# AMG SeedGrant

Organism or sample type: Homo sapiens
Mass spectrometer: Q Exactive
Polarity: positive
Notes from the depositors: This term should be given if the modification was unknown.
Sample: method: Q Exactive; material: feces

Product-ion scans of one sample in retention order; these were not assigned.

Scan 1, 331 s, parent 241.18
STRONG: [141.1272; 181.1584; 241.1793]
WEAK: [79.0547; 81.0704; 83.0496; 83.0860; 93.0702; 95.0858; 97.1015; 107.0857; 109.1013; 111.0442; 121.1012; 123.1168; 129.0545; 135.1166; 163.1478; 177.1635; 187.1480; 195.1740; 199.1689; 205.1585; 223.1688]

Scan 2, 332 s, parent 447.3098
STRONG: [429.2995]
WEAK: [109.1014; 133.0648; 285.1839; 289.2167; 383.2938; 393.2790; 411.2892]

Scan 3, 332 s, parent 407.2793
STRONG: [335.2345; 353.2463; 371.2581; 389.2689; 407.2844]
WEAK: [81.0706; 93.0709; 94.0010; 95.0862; 99.0810; 105.0708; 107.0859; 109.1017; 121.1011; 123.1169; 124.0758; 133.1016; 149.0965; 159.1162; 161.1334; 199.1483; 201.1643; 211.1488; 247.1674; 259.1708; 265.1630; 273.1869; 313.2156; 325.2533; 330.2646; 343.2640; 353.2075; 371.2174; 372.2597; 389.1827; 390.2706]

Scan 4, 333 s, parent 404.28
STRONG: [322.2523; 350.2474; 368.2580; 386.2693; 404.2785]
WEAK: [107.0858; 119.0857; 123.0804; 125.0960; 131.0855; 135.0803; 145.1011; 147.1164; 159.1166; 161.1319; 162.1273; 176.1431; 185.1321; 195.1165; 199.1478; 209.1319; 214.1587; 227.1427; 228.1743; 246.1844; 252.1746; 256.1683; 267.1952; 294.2208; 305.2255; 308.2356; 332.2364; 333.2198; 340.2646; 342.2782; 351.2307]

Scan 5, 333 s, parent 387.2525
STRONG: [147.1167; 323.2359; 369.2416; 387.2528]
WEAK: [81.0706; 91.0545; 93.0701; 95.0860; 97.0652; 105.0701; 109.0652; 109.1015; 119.0857; 121.1013; 123.0808; 145.1008; 159.1165; 161.1320; 173.0956; 183.1169; 197.1321; 199.1475; 209.1320; 211.1472; 213.1636; 223.1480; 227.1425; 293.1899; 305.2251; 311.2007; 333.2210; 341.1491; 341.2451; 351.2310]

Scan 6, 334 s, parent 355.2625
STRONG: [355.2626]
WEAK: [81.0704; 95.0859; 107.0857; 109.1013; 119.0856; 121.1013; 133.1012; 135.1167; 145.1010; 147.1168; 149.1322; 159.1167; 161.1322; 163.1475; 173.1319; 175.1482; 185.1316; 193.1221; 199.1478; 201.1636; 203.1788; 213.1637; 215.1791; 227.1428; 227.1781; 233.1531; 245.1530; 247.1680; 255.1733; 259.1687; 273.1834; 309.2570; 319.2413; 327.2670; 337.2519]

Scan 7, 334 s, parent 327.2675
STRONG: [327.2677]
WEAK: [81.0702; 89.0603; 93.0702; 95.0858; 105.0701; 107.0857; 109.1014; 119.0856; 121.1011; 133.1015; 135.1166; 145.1010; 147.1167; 149.1324; 159.1166; 161.1322; 163.1477; 173.1325; 175.1476; 177.1636; 187.1481; 189.1636; 199.1482; 201.1634; 213.1638; 215.1790; 227.1793; 231.1740; 309.2571]

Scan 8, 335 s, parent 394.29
STRONG: [330.2776; 358.2722; 376.2826]
WEAK: [121.1015; 147.1161; 148.1201; 162.1360; 215.1800; 216.1830; 217.1860; 310.2603; 311.2631; 312.2674; 320.2445; 322.2513; 328.2715; 329.2755; 338.2553; 340.2626; 356.2656; 374.2764; 394.2946]

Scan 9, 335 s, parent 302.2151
STRONG: [165.1637; 189.1637; 207.1746; 256.2631; 285.1876; 302.2168]
WEAK: [80.8897; 81.0705; 88.0760; 93.0702; 95.0859; 97.1017; 107.0859; 109.1015; 120.9725; 121.1015; 123.1171; 130.1464; 133.1008; 161.1328; 172.0968; 225.1848; 242.2477; 267.1956]

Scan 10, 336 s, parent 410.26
STRONG: [375.2802; 392.2462; 401.2518; 410.2574]
WEAK: [95.0862; 159.1167; 215.1790; 309.2569; 311.2643; 329.2744; 337.2517; 339.2595; 355.2621; 356.2662; 357.2701; 373.2718; 374.2788; 392.7474; 393.2895; 401.7532]

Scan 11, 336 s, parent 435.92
STRONG: [86.0969; 187.1075; 354.6744]
WEAK: [87.1006; 95.0861; 98.9845; 109.1018; 110.0720; 113.0972; 159.1181; 188.1115; 201.1645; 231.1742; 250.1163; 271.2060; 287.2022; 355.1777; 365.2832; 373.2735; 381.3164; 382.3219; 383.2957; 391.2855; 397.2209; 399.3277; 400.3352; 401.3037; 411.2171; 411.7176; 417.3373; 418.2976; 419.3156]

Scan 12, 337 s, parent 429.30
STRONG: [429.2986]
WEAK: [81.0703; 84.0811; 95.0858; 97.1015; 109.1015; 133.1010; 135.1164; 241.1597; 249.1625; 251.1790; 255.1737; 267.1741; 269.1902; 285.1839; 286.1927; 287.2014; 365.2858; 375.2656; 383.2940; 393.2779; 411.2885; 411.3520]
